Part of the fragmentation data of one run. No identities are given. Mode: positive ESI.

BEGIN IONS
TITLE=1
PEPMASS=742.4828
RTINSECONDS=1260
303.2312 100
304.2347 25
301.2151 18
285.2213 18
267.2150 9
423.2282 6
259.2146 5
302.2130 5
273.2189 4
225.1525 4
END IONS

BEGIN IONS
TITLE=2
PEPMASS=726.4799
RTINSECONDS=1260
303.2311 100
407.2414 23
304.2376 21
285.2200 17
389.2338 15
267.2132 6
390.2355 6
387.2078 6
408.2480 6
691.4534 5
END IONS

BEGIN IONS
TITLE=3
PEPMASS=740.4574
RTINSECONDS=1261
303.2296 100
304.2349 19
421.2220 17
285.2200 17
301.2114 13
317.2065 8
303.3549 5
227.1839 5
259.2065 3
275.2362 3
END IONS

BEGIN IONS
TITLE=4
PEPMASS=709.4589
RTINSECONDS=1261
303.2301 100
389.2294 32
305.2446 21
285.2178 20
304.2332 16
407.2398 13
321.2394 12
267.2062 10
353.2040 7
287.2353 7
END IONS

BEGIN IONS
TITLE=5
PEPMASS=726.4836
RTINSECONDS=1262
303.2303 100
285.2206 19
304.2328 18
407.2392 17
389.2308 17
286.2238 10
287.2356 9
305.2427 9
321.2404 9
709.4628 7
END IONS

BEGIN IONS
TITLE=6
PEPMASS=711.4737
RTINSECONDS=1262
303.2304 100
305.2486 67
304.2332 30
285.2189 26
287.2375 22
389.2329 20
407.2440 15
306.2439 14
269.2245 9
390.2357 9
END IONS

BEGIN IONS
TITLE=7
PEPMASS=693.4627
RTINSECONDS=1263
287.2341 100
303.2318 76
285.2202 53
269.2271 43
304.2373 23
693.4672 20
267.2144 20
288.2433 19
270.2277 17
135.1155 17
END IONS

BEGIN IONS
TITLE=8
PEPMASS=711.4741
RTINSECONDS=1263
303.2307 100
305.2455 80
304.2301 28
287.2353 26
285.2224 22
306.2486 18
267.2077 12
269.2240 11
389.2278 10
407.2436 9
END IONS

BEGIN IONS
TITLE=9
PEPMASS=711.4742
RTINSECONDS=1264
303.2309 100
305.2456 87
287.2357 35
304.2352 28
306.2477 22
285.2196 21
269.2247 19
407.2399 14
389.2260 12
693.4679 10
END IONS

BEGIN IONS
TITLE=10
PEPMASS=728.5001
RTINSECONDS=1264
303.2282 100
287.2339 79
304.2315 35
305.2498 20
269.2258 16
285.2130 13
391.2449 11
693.4594 11
288.2354 10
267.2385 7
END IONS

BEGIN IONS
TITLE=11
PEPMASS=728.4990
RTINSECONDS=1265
287.2350 100
303.2298 96
304.2359 27
288.2376 25
305.2435 19
285.2205 14
269.2277 13
391.2456 9
693.4797 9
407.2394 8
END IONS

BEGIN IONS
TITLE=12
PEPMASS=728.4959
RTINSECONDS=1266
303.2304 100
287.2378 91
304.2361 30
288.2393 19
305.2463 17
285.2206 15
269.2240 13
407.2426 11
693.4636 9
389.2275 9
END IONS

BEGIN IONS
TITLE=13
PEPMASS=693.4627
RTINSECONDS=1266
303.2325 100
287.2355 81
285.2177 55
269.2215 32
288.2421 18
185.1304 18
267.2093 17
227.1798 17
270.2197 16
121.0994 16
END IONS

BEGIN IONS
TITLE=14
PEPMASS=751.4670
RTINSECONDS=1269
303.2291 100
371.2293 22
615.4684 17
304.2333 16
321.2417 16
285.2198 15
673.4324 13
615.4133 10
719.4514 8
79.0606 8
END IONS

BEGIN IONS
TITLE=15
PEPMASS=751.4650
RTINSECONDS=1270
303.2281 100
371.2273 27
304.2320 18
267.2149 15
353.2054 14
285.2207 13
615.4047 11
719.3956 10
175.1506 8
199.1417 7
END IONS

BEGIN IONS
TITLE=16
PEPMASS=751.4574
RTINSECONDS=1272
303.2313 100
304.2331 41
371.2207 26
285.2207 17
267.2048 16
135.1141 13
81.0683 12
615.4031 12
331.1852 10
286.2252 10
END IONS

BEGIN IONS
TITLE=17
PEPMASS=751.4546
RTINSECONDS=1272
303.2296 100
353.2269 16
267.2027 15
615.4485 13
285.2195 12
304.2254 12
371.2270 11
674.5066 9
615.3962 8
719.4171 8
END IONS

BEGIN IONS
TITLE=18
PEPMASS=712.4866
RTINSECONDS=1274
303.2318 100
289.2115 28
285.2204 17
304.2318 16
271.1985 13
267.2114 8
135.1125 7
227.2280 6
207.1273 6
107.0794 5
END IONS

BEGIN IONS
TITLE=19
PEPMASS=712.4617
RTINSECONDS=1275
303.2272 100
304.2311 28
289.2108 22
285.2200 15
267.2224 8
161.1325 7
227.1850 7
290.2205 7
135.1161 6
271.2029 6
END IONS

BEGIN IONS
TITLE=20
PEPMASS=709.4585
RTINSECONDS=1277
303.2310 100
285.2213 21
304.2305 21
259.2002 8
81.0673 7
267.2081 7
407.2688 7
371.2195 7
179.1374 7
289.2018 7
END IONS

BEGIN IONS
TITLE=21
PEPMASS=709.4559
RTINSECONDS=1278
303.2303 100
285.2227 19
304.2296 18
709.4470 12
267.2089 10
371.2169 8
407.2402 8
389.2347 8
691.4559 6
241.1948 6
END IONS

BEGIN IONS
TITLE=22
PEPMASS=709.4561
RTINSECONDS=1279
303.2326 100
304.2356 23
285.2184 21
267.2108 12
709.4513 9
371.2187 8
407.2368 7
389.2305 6
257.2225 5
121.1022 4
END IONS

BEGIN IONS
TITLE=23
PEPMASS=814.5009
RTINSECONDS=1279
303.2281 100
391.2480 46
287.2371 25
407.2368 18
269.2247 17
304.2277 16
285.2129 12
392.2334 9
321.2315 7
287.3083 6
END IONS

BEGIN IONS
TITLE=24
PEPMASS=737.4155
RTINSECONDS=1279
331.1867 100
332.1950 25
303.2353 12
245.1149 9
304.2308 6
737.4245 5
313.1949 4
330.8232 4
233.1190 4
408.2302 4
END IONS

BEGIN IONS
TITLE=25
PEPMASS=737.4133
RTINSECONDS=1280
331.1880 100
332.1909 18
303.2307 15
737.4204 9
245.1166 7
246.1117 5
313.1728 4
285.2211 4
304.2328 3
81.0709 3
END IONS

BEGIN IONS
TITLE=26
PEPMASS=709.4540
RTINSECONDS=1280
303.2298 100
285.2202 24
304.2322 23
371.2144 11
267.2096 8
709.4626 7
286.2167 6
691.4523 5
121.1012 5
227.1781 4
END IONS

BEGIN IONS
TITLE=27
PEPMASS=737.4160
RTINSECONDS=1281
331.1875 100
332.1980 20
303.2326 17
245.1098 10
313.1802 8
285.2180 7
304.2382 5
333.1952 4
177.1168 3
311.1872 3
END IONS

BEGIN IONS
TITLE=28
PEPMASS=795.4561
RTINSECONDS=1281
303.2332 100
304.2260 29
285.2195 13
371.2200 11
287.2391 9
389.2655 8
321.2370 8
243.3075 7
259.2160 7
81.0721 7
END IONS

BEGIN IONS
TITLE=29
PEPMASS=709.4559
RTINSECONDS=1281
303.2302 100
285.2188 23
304.2366 20
267.2103 13
371.2171 6
175.1505 5
407.2378 5
227.1810 4
257.2219 4
179.1409 4
END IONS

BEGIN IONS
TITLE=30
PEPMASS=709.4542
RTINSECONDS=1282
303.2315 100
304.2325 25
285.2195 23
267.2107 12
371.2213 11
709.4621 8
257.2239 7
286.2238 5
321.2393 5
259.2036 5
END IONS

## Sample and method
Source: Eremophila platycalyx
Instrument: micrOTOF-Q II
Material: leaf extract
Setting: eremean
Phylogenetic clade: h11
Dataset: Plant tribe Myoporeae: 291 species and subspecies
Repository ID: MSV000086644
